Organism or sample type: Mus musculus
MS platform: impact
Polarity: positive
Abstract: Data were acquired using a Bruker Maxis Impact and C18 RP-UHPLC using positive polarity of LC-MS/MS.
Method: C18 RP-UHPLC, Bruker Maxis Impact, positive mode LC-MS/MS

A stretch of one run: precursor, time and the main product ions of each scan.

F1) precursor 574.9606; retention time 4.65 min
ProductMz: 86.097,120.079,126.021,136.075,147.114,148.003,151.075,173.130,191.105,201.122,230.158,246.153,252.143,271.169,362.214,377.168,380.229,381.227,402.208,403.213,518.235,535.182,536.234,537.233,554.244,555.251,572.265,573.260
Height: 8.3,10.1,6.9,10.9,5.1,4.8,16.5,30.0,5.7,6.8,28.6,12.3,10.1,7.9,4.5,5.9,26.1,10.0,100.0,16.6,7.6,6.5,25.2,4.7,41.4,11.4,21.1,6.8

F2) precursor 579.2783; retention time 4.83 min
ProductMz: 520.241,521.242,538.250,539.255,556.262,557.267,558.269,574.273
Height: 8.7,4.0,29.0,8.6,100.0,29.6,7.5,7.8

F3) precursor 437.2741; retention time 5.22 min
ProductMz: 147.117,157.102,185.134,187.144,199.151,213.162,215.178,245.158,273.186,355.264,356.269,389.160,405.153,407.170,408.177,409.180,410.185,411.182,411.216,423.161,425.182,427.193,428.199
Height: 10.1,4.4,6.4,4.5,7.5,7.1,4.9,4.6,4.4,100.0,33.8,5.5,5.1,25.1,6.8,68.3,15.1,4.2,5.8,4.6,4.4,35.2,11.6

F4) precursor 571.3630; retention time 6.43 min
ProductMz: 175.076,216.078,217.086,218.090,247.097,248.101,291.087,292.091,496.357,497.360
Height: 10.2,23.6,100.0,15.5,50.9,6.4,32.2,6.5,50.8,17.8

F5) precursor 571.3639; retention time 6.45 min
ProductMz: 151.077,175.076,201.092,216.079,217.087,218.091,247.098,273.078,291.088,449.200,496.357,497.363,498.366
Height: 5.0,5.8,4.7,15.9,100.0,12.4,46.7,5.5,20.6,6.9,48.9,12.2,5.1

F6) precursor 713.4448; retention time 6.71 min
ProductMz: 713.445
Height: 100.0

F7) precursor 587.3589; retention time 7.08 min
ProductMz: 151.075,175.074,216.078,217.087,218.090,247.097,248.099,273.076,291.086,292.091,494.339,512.351,513.345,514.362
Height: 4.9,9.0,22.7,100.0,22.4,63.5,10.9,5.7,39.5,6.3,9.0,61.3,12.5,5.8

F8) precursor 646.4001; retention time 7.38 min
ProductMz: 165.092,199.022,469.367,470.370,471.371,646.402
Height: 4.2,7.0,100.0,29.4,4.6,7.3

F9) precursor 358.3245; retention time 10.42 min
ProductMz: 115.963,203.144,205.162,217.160,219.139,219.175,220.178,273.223,343.300,344.305
Height: 4.2,17.0,7.9,8.8,4.1,100.0,11.4,11.4,12.8,4.6

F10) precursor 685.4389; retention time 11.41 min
ProductMz: 190.902,685.436
Height: 4.4,100.0
